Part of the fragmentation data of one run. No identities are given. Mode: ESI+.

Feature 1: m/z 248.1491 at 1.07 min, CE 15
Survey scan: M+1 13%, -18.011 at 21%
100.039 [236]
112.024 [190]
114.057 [206]
119.036 [442]
122.942 [221]
130.068 [214]
133.052 [359]
136.062 [336]
140.016 [404]
141.033 [198]
147.970 [313]
150.969 [336]
156.102 [427]
162.077 [412]
168.078 [198]
184.101 [465]
184.115 [305]
186.022 [646]
188.054 [999]
192.054 [231]
211.919 [275]
239.119 [366]

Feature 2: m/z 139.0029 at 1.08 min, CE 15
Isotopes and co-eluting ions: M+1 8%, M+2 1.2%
111.011 [999]
116.653 [699]
117.136 [749]

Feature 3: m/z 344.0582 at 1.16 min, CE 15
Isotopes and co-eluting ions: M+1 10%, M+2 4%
108.041 [416]
114.066 [333]
118.923 [666]
122.997 [999]
131.003 [777]
136.996 [874]
148.900 [347]
148.990 [333]
152.031 [315]
152.986 [402]
156.981 [569]
168.978 [472]
169.058 [361]
170.041 [500]
171.006 [583]
173.011 [444]
181.018 [389]
182.994 [513]
193.977 [319]
237.030 [569]
299.127 [430]
330.165 [444]

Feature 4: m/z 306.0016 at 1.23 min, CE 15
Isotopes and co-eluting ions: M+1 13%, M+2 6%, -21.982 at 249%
109.012 [204]
112.900 [176]
137.097 [217]
147.015 [204]
147.044 [183]
153.064 [217]
165.029 [387]
169.964 [319]
181.026 [999]
194.881 [190]
199.976 [156]
209.020 [489]
209.875 [176]
213.118 [176]
217.931 [190]
226.042 [559]
226.047 [269]
228.892 [156]
260.975 [259]
260.982 [311]
260.993 [163]
291.073 [224]

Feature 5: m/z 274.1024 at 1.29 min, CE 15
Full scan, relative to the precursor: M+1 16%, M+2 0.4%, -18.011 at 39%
100.115 [679]
115.085 [659]
121.076 [500]
124.005 [639]
124.993 [918]
125.069 [979]
127.054 [519]
152.978 [877]
152.983 [532]
154.906 [559]
157.076 [619]
175.883 [679]
184.942 [779]
185.129 [500]
187.039 [999]
191.021 [699]
209.942 [559]
216.104 [639]
223.075 [639]
227.947 [619]
229.150 [679]
231.994 [619]

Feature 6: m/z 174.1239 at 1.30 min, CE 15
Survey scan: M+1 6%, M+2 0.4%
118.923 [657]
120.915 [739]
124.970 [457]
131.061 [685]
140.105 [913]
141.071 [542]
146.061 [628]
151.053 [999]
156.953 [400]
161.095 [457]
174.123 [542]

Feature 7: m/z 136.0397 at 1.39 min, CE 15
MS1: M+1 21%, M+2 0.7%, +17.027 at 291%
124.010 [999]

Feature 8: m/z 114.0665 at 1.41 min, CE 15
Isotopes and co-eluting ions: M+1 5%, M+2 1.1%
103.053 [849]
114.063 [999]

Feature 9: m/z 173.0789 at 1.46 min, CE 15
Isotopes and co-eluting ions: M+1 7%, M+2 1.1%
102.903 [414]
104.072 [524]
113.989 [375]
114.079 [724]
117.043 [524]
122.088 [500]
122.971 [375]
125.074 [475]
128.065 [874]
130.064 [400]
130.099 [999]
146.119 [350]
154.909 [575]
155.996 [518]
158.061 [400]
159.104 [375]

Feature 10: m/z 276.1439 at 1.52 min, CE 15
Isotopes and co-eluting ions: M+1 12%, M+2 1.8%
115.041 [767]
119.057 [417]
120.880 [390]
128.070 [431]
140.962 [498]
141.071 [525]
144.104 [794]
145.129 [633]
148.005 [471]
189.971 [727]
190.877 [417]
201.045 [999]
201.051 [389]
202.052 [414]
204.168 [417]
208.981 [404]
215.893 [390]
217.186 [458]
251.131 [565]
265.903 [538]
272.147 [363]
276.143 [821]

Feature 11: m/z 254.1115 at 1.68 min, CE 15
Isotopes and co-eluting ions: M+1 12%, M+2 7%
108.047 [242]
110.099 [85]
121.078 [85]
123.927 [65]
124.076 [108]
125.072 [678]
130.075 [75]
132.906 [137]
135.057 [68]
155.005 [144]
163.976 [88]
164.941 [72]
167.118 [572]
172.915 [177]
194.130 [72]
194.974 [75]
195.109 [345]
195.115 [999]
197.120 [128]
226.126 [144]
238.183 [88]
240.087 [85]

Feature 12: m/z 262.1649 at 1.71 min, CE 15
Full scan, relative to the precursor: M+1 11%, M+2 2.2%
117.987 [147]
132.904 [176]
144.079 [126]
144.102 [999]
145.053 [320]
145.098 [106]
148.042 [97]
148.846 [232]
160.077 [106]
171.012 [106]
171.096 [103]
171.193 [103]
185.081 [155]
197.044 [144]
205.075 [100]
211.079 [100]
219.110 [135]
225.272 [150]
226.867 [114]
237.132 [97]
246.003 [293]
262.166 [810]

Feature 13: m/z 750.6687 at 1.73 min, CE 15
181.028 [294]
207.065 [466]
209.055 [335]
286.137 [653]
325.082 [310]
349.106 [384]
358.667 [360]
396.100 [433]
399.187 [286]
412.113 [302]
470.006 [417]
491.979 [294]
513.166 [392]
529.288 [294]
531.044 [319]
551.937 [662]
613.948 [392]
639.533 [319]
688.314 [408]
704.270 [384]
745.337 [539]
750.671 [999]

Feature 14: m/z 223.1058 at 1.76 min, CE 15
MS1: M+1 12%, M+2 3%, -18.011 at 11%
108.078 [688]
110.035 [999]
110.040 [810]
110.058 [709]
127.049 [856]
130.068 [626]
132.043 [835]
132.084 [527]
133.087 [647]
134.058 [626]
135.064 [751]
136.054 [563]
149.068 [438]
149.912 [459]
159.068 [751]
162.081 [396]
178.035 [501]
179.026 [897]
196.032 [480]
201.084 [960]
205.100 [459]
209.094 [793]

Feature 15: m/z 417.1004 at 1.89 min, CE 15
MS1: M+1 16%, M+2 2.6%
110.072 [701]
111.073 [312]
128.002 [565]
136.052 [521]
137.059 [228]
145.064 [169]
146.070 [257]
164.085 [222]
165.054 [165]
197.069 [306]
198.076 [242]
225.067 [352]
231.081 [161]
241.070 [999]
241.107 [160]
243.081 [382]
253.981 [228]
254.039 [158]
259.069 [222]
271.179 [158]
282.071 [176]
417.104 [620]

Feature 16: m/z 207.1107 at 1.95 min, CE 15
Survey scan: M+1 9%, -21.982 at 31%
103.055 [29]
104.050 [114]
105.054 [30]
109.018 [22]
109.075 [25]
119.074 [23]
132.045 [999]
133.048 [150]
133.053 [21]
135.091 [24]
147.090 [57]
149.044 [25]
149.110 [26]
160.040 [416]
161.043 [47]
166.070 [28]
169.077 [23]
178.053 [65]
190.100 [30]
207.109 [409]

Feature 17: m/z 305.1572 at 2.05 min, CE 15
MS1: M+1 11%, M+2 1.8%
305.157 [999]

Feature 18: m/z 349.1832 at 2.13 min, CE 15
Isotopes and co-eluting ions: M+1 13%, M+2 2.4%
349.183 [999]

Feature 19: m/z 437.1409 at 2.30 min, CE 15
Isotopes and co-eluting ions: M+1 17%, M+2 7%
100.990 [9]
115.007 [10]
131.018 [10]
145.018 [54]
148.078 [11]
188.039 [52]
189.040 [13]
200.039 [17]
203.059 [12]
204.983 [13]
224.041 [13]
230.164 [15]
231.053 [14]
233.074 [14]
247.086 [27]
259.076 [32]
277.093 [15]
308.021 [11]
379.129 [70]
397.816 [18]
399.033 [15]
437.140 [999]

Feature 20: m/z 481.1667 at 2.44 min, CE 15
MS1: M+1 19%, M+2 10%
100.992 [9]
137.060 [8]
145.017 [12]
159.035 [6]
189.045 [19]
203.060 [6]
233.069 [33]
241.073 [6]
247.085 [5]
307.170 [5]
321.112 [5]
321.118 [8]
423.157 [32]
424.155 [7]
481.167 [999]

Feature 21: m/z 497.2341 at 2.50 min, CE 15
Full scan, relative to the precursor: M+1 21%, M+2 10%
126.969 [21]
132.973 [17]
134.024 [16]
159.089 [15]
214.080 [15]
226.958 [17]
243.096 [17]
253.085 [14]
267.087 [14]
305.170 [26]
321.172 [23]
321.204 [25]
323.223 [18]
323.315 [16]
383.140 [17]
437.238 [49]
438.239 [234]
439.238 [36]
439.246 [23]
439.260 [23]
454.263 [15]
497.235 [999]

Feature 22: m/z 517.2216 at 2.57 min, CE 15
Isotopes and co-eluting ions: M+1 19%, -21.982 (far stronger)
113.023 [14]
118.068 [17]
144.046 [17]
151.034 [14]
165.051 [17]
166.052 [12]
173.062 [16]
181.077 [30]
207.004 [17]
217.014 [21]
222.129 [11]
226.107 [14]
265.102 [25]
309.128 [15]
331.052 [11]
332.976 [12]
340.178 [13]
341.150 [11]
345.152 [61]
449.233 [22]
477.224 [16]
517.221 [999]

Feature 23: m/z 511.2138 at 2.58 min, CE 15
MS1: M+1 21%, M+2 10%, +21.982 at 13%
393.212 [134]
394.213 [475]
395.209 [41]
395.216 [86]
451.204 [25]
451.214 [70]
452.217 [999]
453.220 [527]
454.226 [80]
509.224 [31]

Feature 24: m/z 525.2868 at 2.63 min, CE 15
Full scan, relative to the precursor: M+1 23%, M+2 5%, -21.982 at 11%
525.192 [8]
525.287 [999]

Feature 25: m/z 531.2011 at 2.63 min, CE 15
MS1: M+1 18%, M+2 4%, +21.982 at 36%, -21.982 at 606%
135.046 [21]
221.074 [14]
239.086 [13]
265.103 [29]
271.028 [12]
294.839 [11]
320.095 [20]
323.109 [17]
355.206 [13]
361.186 [11]
371.161 [11]
405.203 [11]
429.166 [11]
433.198 [14]
436.027 [11]
456.970 [12]
473.196 [532]
474.186 [18]
474.200 [107]
476.208 [14]
485.062 [11]
531.201 [999]

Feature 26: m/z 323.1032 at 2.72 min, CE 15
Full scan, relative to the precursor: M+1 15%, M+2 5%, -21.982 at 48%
107.050 [612]
124.074 [725]
126.042 [580]
128.063 [467]
133.966 [822]
147.985 [774]
155.015 [677]
161.989 [451]
162.984 [999]
163.004 [854]
163.054 [451]
163.955 [532]
178.946 [532]
179.979 [451]
186.017 [483]
196.986 [660]
241.043 [967]
252.880 [467]
259.939 [628]
265.120 [612]
281.094 [774]
287.130 [483]

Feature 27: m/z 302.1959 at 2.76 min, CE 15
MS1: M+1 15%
100.023 [592]
112.009 [406]
128.062 [952]
133.064 [534]
138.089 [499]
143.050 [522]
143.087 [569]
144.083 [639]
147.985 [790]
153.016 [503]
153.021 [491]
156.090 [708]
161.135 [778]
163.005 [521]
165.069 [499]
177.055 [441]
179.984 [999]
180.104 [480]
224.166 [406]
266.117 [604]
290.226 [511]
302.199 [929]

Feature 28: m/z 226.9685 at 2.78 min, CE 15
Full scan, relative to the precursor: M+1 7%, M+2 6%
114.039 [71]
119.989 [59]
121.105 [40]
125.910 [69]
129.070 [55]
132.006 [99]
135.080 [43]
143.082 [51]
147.033 [62]
147.984 [999]
148.990 [73]
153.067 [55]
154.080 [51]
159.083 [55]
159.147 [45]
163.110 [45]
165.069 [83]
167.106 [40]
173.166 [104]
184.043 [140]
185.011 [118]
199.110 [59]

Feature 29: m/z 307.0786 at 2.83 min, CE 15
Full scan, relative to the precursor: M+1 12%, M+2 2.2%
115.054 [50]
119.989 [38]
130.063 [35]
147.013 [378]
147.983 [999]
148.037 [38]
148.986 [69]
160.993 [70]
163.007 [948]
164.010 [41]
165.022 [63]
165.992 [59]
170.058 [51]
174.094 [46]
181.105 [42]
182.026 [80]
184.006 [53]
199.023 [69]
226.968 [364]
252.044 [38]
263.144 [38]
277.153 [39]

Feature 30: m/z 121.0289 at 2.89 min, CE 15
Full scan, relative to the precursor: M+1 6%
101.091 [326]
106.916 [591]
107.942 [367]
113.851 [326]
115.047 [387]
121.031 [999]

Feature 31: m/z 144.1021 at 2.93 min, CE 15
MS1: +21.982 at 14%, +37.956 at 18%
115.052 [374]
115.057 [492]
116.058 [999]
119.087 [487]
121.071 [433]
129.068 [757]
144.104 [892]

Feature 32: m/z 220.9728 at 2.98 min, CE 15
106.027 [651]
115.054 [237]
118.922 [318]
121.100 [590]
126.066 [999]
128.061 [439]
131.070 [227]
132.906 [227]
133.036 [484]
134.060 [227]
136.930 [227]
139.012 [439]
141.035 [394]
149.030 [333]
149.059 [500]
151.074 [651]
163.073 [439]
166.054 [407]
189.089 [348]
199.067 [424]
207.037 [530]
219.100 [333]

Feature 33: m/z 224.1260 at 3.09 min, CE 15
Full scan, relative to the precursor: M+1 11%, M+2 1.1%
100.933 [183]
108.902 [263]
123.085 [293]
134.943 [227]
135.950 [183]
135.971 [198]
137.131 [293]
147.171 [219]
148.838 [249]
152.892 [219]
154.083 [212]
163.046 [420]
166.189 [431]
170.162 [300]
171.140 [219]
181.048 [235]
181.054 [519]
182.056 [227]
193.187 [212]
200.794 [234]
207.118 [322]
224.126 [999]

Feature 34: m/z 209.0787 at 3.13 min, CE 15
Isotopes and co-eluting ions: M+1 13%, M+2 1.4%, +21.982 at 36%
106.074 [303]
110.979 [561]
113.950 [225]
119.125 [247]
120.080 [844]
121.103 [494]
121.952 [180]
124.037 [247]
129.070 [213]
131.084 [258]
132.902 [385]
132.907 [232]
136.929 [157]
138.048 [368]
149.094 [168]
165.053 [201]
181.171 [999]
185.926 [225]
191.073 [213]
193.098 [157]
194.110 [180]
197.095 [370]

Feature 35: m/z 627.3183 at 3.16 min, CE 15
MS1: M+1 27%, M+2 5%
569.314 [298]
570.317 [73]
571.318 [10]
627.319 [999]

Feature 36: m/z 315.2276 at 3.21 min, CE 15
103.054 [539]
107.088 [460]
113.966 [659]
114.067 [492]
125.058 [739]
133.099 [480]
133.981 [460]
141.987 [599]
156.141 [839]
170.062 [460]
171.044 [480]
177.971 [460]
181.000 [979]
196.019 [719]
205.112 [859]
209.874 [779]
235.056 [999]
236.863 [519]
239.081 [480]
245.138 [519]
256.100 [539]
273.098 [624]

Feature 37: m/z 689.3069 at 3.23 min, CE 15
126.900 [436]
136.076 [472]
136.079 [529]
182.102 [453]
205.204 [479]
310.137 [505]
349.165 [427]
355.926 [784]
415.828 [488]
422.857 [444]
497.934 [444]
516.058 [444]
525.383 [566]
580.828 [540]
628.017 [505]
637.578 [488]
653.696 [462]
654.691 [758]
666.053 [444]
671.895 [906]
683.714 [999]
684.310 [488]

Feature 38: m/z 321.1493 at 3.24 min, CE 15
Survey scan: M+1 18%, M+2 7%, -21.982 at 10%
111.009 [314]
113.135 [275]
121.984 [262]
136.116 [269]
151.077 [250]
161.026 [166]
161.056 [269]
166.164 [224]
167.917 [173]
174.982 [199]
177.026 [173]
178.056 [173]
179.003 [205]
187.064 [173]
195.071 [211]
200.992 [186]
201.011 [205]
239.062 [250]
239.906 [199]
278.085 [186]
280.080 [224]
321.151 [999]

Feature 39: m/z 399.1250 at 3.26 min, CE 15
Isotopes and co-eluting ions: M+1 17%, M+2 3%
109.027 [450]
133.978 [410]
145.980 [533]
149.092 [433]
175.993 [566]
179.152 [483]
185.056 [733]
207.144 [433]
223.004 [416]
223.095 [999]
226.079 [716]
239.038 [682]
252.030 [450]
275.124 [633]
277.966 [500]
288.128 [516]
298.847 [433]
304.194 [500]
318.113 [416]
324.098 [766]
341.121 [682]
345.031 [483]

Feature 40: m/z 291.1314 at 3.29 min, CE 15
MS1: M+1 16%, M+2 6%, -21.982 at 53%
105.071 [236]
107.868 [235]
116.066 [230]
118.961 [376]
131.087 [251]
133.033 [279]
133.098 [223]
135.012 [341]
149.009 [390]
160.053 [383]
164.118 [300]
176.176 [237]
221.268 [244]
225.025 [293]
232.253 [272]
233.008 [300]
251.029 [530]
256.758 [265]
259.198 [474]
265.201 [355]
274.822 [439]
291.132 [999]

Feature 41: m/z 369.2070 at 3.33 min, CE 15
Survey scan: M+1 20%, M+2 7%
124.075 [380]
125.094 [321]
133.103 [500]
135.046 [416]
145.016 [345]
149.976 [595]
154.053 [354]
163.008 [511]
166.962 [403]
171.118 [404]
177.041 [333]
188.076 [333]
192.068 [868]
193.070 [844]
193.087 [511]
193.118 [488]
199.020 [523]
224.834 [428]
254.834 [999]
279.867 [333]
325.130 [488]
348.160 [464]

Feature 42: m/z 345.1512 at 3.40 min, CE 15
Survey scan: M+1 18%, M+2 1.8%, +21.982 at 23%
112.924 [25]
121.965 [47]
131.050 [33]
133.907 [27]
137.924 [25]
156.083 [26]
172.868 [26]
194.084 [38]
194.103 [37]
199.049 [23]
200.983 [25]
204.083 [24]
220.850 [28]
228.075 [23]
228.991 [29]
229.124 [31]
242.136 [27]
256.119 [36]
265.021 [25]
330.104 [51]
335.772 [29]
345.150 [999]

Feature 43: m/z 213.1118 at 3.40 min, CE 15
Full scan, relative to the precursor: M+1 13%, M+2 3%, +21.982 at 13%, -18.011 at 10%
100.067 [370]
101.942 [564]
108.060 [516]
113.964 [758]
116.060 [338]
121.158 [354]
128.049 [306]
138.037 [317]
142.072 [354]
145.065 [532]
149.907 [322]
151.994 [451]
152.067 [999]
156.966 [322]
169.067 [354]
169.098 [531]
171.945 [532]
177.065 [693]
180.983 [370]
184.075 [776]
184.080 [852]
187.079 [387]

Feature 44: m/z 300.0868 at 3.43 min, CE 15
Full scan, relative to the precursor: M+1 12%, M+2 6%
116.048 [441]
120.013 [426]
133.992 [911]
137.978 [470]
141.068 [500]
167.075 [823]
169.075 [558]
183.094 [500]
191.040 [411]
194.908 [426]
197.068 [392]
197.072 [654]
208.074 [470]
208.119 [470]
225.079 [439]
228.099 [999]
241.098 [500]
254.121 [426]
256.108 [411]
271.057 [455]
284.030 [514]
295.861 [764]

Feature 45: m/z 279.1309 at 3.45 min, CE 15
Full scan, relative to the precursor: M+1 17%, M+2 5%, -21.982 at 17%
103.054 [90]
112.993 [75]
119.088 [202]
126.975 [115]
132.904 [115]
133.914 [134]
133.980 [81]
156.060 [93]
164.961 [81]
165.069 [106]
165.092 [78]
166.087 [106]
169.075 [84]
169.103 [75]
179.035 [118]
195.105 [90]
201.045 [999]
206.087 [137]
217.079 [103]
219.971 [90]
241.095 [218]
241.956 [96]

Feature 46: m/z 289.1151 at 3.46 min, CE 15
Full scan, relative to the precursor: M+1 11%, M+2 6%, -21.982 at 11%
105.070 [519]
110.974 [213]
115.052 [200]
115.056 [305]
117.072 [250]
127.957 [204]
148.013 [211]
148.079 [223]
151.896 [269]
153.059 [325]
155.083 [408]
157.092 [241]
179.068 [250]
190.988 [408]
201.106 [213]
201.991 [288]
202.101 [250]
203.073 [999]
206.043 [343]
212.870 [306]
222.232 [232]
256.950 [204]

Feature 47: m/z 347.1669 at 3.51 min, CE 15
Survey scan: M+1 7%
104.995 [342]
114.066 [421]
117.069 [329]
119.088 [434]
130.981 [342]
147.118 [854]
158.072 [368]
174.986 [459]
175.992 [408]
179.989 [605]
184.005 [999]
185.060 [434]
187.000 [316]
187.043 [381]
194.093 [329]
202.016 [894]
210.760 [381]
212.870 [342]
249.990 [316]
265.985 [368]
289.104 [723]
311.082 [526]

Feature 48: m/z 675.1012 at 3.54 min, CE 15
116.071 [472]
120.078 [573]
136.074 [950]
214.008 [540]
243.061 [999]
243.097 [655]
263.156 [508]
269.088 [704]
282.156 [459]
300.015 [590]
319.253 [475]
354.152 [606]
359.050 [475]
359.692 [655]
416.025 [573]
427.277 [475]
448.278 [508]
527.870 [557]
536.724 [590]
548.616 [573]
612.790 [557]
662.107 [524]

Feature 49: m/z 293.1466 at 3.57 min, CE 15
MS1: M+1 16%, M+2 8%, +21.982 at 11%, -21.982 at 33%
115.056 [320]
120.965 [446]
120.975 [419]
121.999 [432]
122.035 [527]
123.991 [797]
138.983 [999]
141.071 [716]
144.014 [365]
161.979 [351]
163.993 [338]
167.913 [365]
168.978 [351]
172.141 [391]
177.112 [324]
179.992 [540]
182.067 [324]
194.916 [563]
199.026 [351]
201.120 [513]
204.981 [378]
252.099 [365]

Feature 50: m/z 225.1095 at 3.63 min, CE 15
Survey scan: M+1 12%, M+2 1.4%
110.979 [272]
119.071 [430]
122.978 [291]
124.010 [336]
131.074 [333]
132.904 [273]
133.030 [486]
133.901 [305]
148.000 [541]
149.906 [999]
155.083 [291]
155.141 [278]
163.073 [389]
166.028 [319]
167.918 [291]
181.094 [361]
182.084 [305]
185.095 [333]
191.087 [444]
194.107 [347]
197.095 [375]
225.107 [749]

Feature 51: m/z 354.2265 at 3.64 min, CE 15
120.081 [614]
126.991 [557]
128.004 [999]
128.070 [500]
132.090 [442]
135.082 [471]
138.971 [485]
146.059 [542]
163.075 [428]
166.132 [457]
175.148 [457]
186.059 [799]
194.086 [728]
211.132 [542]
237.142 [457]
248.121 [514]
253.121 [785]
268.085 [757]
290.179 [699]
293.139 [542]
294.890 [642]
339.179 [414]

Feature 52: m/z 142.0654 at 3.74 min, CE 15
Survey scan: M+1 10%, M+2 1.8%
100.954 [505]
103.057 [670]
115.051 [457]
115.057 [457]
116.050 [944]
117.055 [910]
118.067 [548]
127.054 [694]
128.064 [999]
128.069 [493]
129.070 [487]
129.075 [579]
142.065 [579]

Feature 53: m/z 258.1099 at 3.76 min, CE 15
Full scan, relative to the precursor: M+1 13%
120.973 [557]
124.866 [864]
147.013 [557]
155.972 [692]
163.038 [692]
171.969 [576]
174.986 [538]
175.009 [596]
179.039 [577]
197.132 [500]
199.076 [999]
199.980 [596]
201.023 [692]
203.089 [557]
213.085 [577]
213.962 [500]
215.815 [615]
216.995 [768]
244.029 [557]
245.878 [922]
250.011 [730]
255.771 [922]

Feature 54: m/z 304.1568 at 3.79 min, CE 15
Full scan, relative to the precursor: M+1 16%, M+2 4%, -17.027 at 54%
105.069 [175]
120.085 [474]
120.954 [195]
124.076 [208]
141.074 [240]
162.090 [272]
172.112 [402]
180.101 [999]
193.052 [260]
205.864 [376]
207.067 [253]
209.873 [578]
210.135 [253]
215.868 [182]
223.225 [182]
229.087 [311]
231.082 [253]
243.786 [227]
245.165 [285]
245.895 [363]
263.038 [227]
291.984 [208]

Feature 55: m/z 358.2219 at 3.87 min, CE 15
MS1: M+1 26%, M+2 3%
115.053 [478]
119.073 [420]
135.011 [536]
137.007 [420]
143.017 [376]
147.057 [333]
150.887 [420]
155.016 [507]
155.088 [362]
171.858 [999]
173.048 [637]
175.113 [550]
183.104 [866]
184.104 [376]
189.127 [652]
195.100 [348]
197.012 [420]
201.039 [463]
207.030 [565]
219.032 [478]
251.099 [680]
301.070 [405]

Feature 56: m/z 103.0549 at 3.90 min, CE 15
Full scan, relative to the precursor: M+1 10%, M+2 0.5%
102.046 [766]
103.052 [999]

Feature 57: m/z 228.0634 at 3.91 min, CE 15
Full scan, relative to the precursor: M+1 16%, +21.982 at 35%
108.081 [345]
115.059 [472]
117.073 [999]
147.985 [745]
155.085 [472]
158.983 [400]
159.994 [254]
161.004 [360]
165.139 [345]
168.030 [763]
169.078 [345]
171.209 [272]
182.865 [272]
184.990 [281]
184.995 [482]
187.009 [636]
187.078 [726]
188.994 [509]
189.869 [272]
202.046 [272]

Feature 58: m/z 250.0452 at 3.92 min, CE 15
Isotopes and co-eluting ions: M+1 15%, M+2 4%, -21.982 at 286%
105.071 [110]
109.065 [255]
115.054 [131]
119.051 [236]
122.071 [116]
128.063 [242]
132.906 [261]
133.911 [115]
135.869 [116]
137.061 [999]
139.069 [111]
146.060 [123]
149.907 [641]
151.898 [190]
153.026 [110]
167.918 [182]
175.115 [251]
185.013 [182]
190.933 [273]
191.109 [173]
195.120 [110]
222.144 [154]

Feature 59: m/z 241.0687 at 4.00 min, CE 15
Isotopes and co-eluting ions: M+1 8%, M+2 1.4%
103.056 [214]
109.033 [299]
110.109 [628]
113.942 [314]
115.053 [428]
131.951 [271]
135.052 [214]
135.083 [342]
146.071 [214]
154.043 [271]
154.079 [200]
155.952 [357]
157.014 [342]
158.122 [271]
159.118 [312]
161.983 [243]
165.092 [257]
170.075 [214]
170.100 [442]
172.087 [357]
188.078 [414]
198.070 [999]

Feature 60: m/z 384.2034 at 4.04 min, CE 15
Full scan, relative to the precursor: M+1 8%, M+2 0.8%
107.087 [150]
119.087 [101]
136.039 [297]
149.095 [143]
151.110 [109]
160.991 [124]
182.012 [154]
192.151 [101]
192.868 [188]
195.060 [98]
207.102 [109]
215.994 [229]
220.055 [128]
241.158 [101]
251.104 [146]
253.096 [146]
257.114 [139]
265.055 [109]
341.160 [116]
361.291 [109]
378.967 [139]
384.199 [999]

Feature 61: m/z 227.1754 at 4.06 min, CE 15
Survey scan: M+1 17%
101.025 [738]
106.067 [581]
107.084 [556]
117.070 [441]
128.063 [856]
131.906 [534]
141.069 [462]
142.031 [651]
143.051 [767]
143.086 [372]
147.067 [929]
148.909 [999]
162.031 [418]
166.070 [488]
182.065 [441]
182.076 [558]
190.934 [418]
191.045 [558]
211.009 [697]

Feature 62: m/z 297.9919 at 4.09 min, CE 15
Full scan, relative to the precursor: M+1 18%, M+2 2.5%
117.099 [505]
143.075 [632]
148.926 [494]
151.903 [436]
154.064 [431]
156.081 [436]
157.087 [539]
194.930 [471]
196.253 [999]
197.072 [712]
198.080 [528]
198.098 [597]
199.122 [632]
203.217 [517]
209.067 [448]
231.766 [562]
241.093 [781]
241.123 [700]
255.110 [501]
255.117 [595]
279.073 [517]
289.861 [609]

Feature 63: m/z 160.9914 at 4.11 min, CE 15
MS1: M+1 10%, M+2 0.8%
103.057 [555]
118.041 [860]
150.023 [999]

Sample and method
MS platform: Waters SYNAPT G2-S
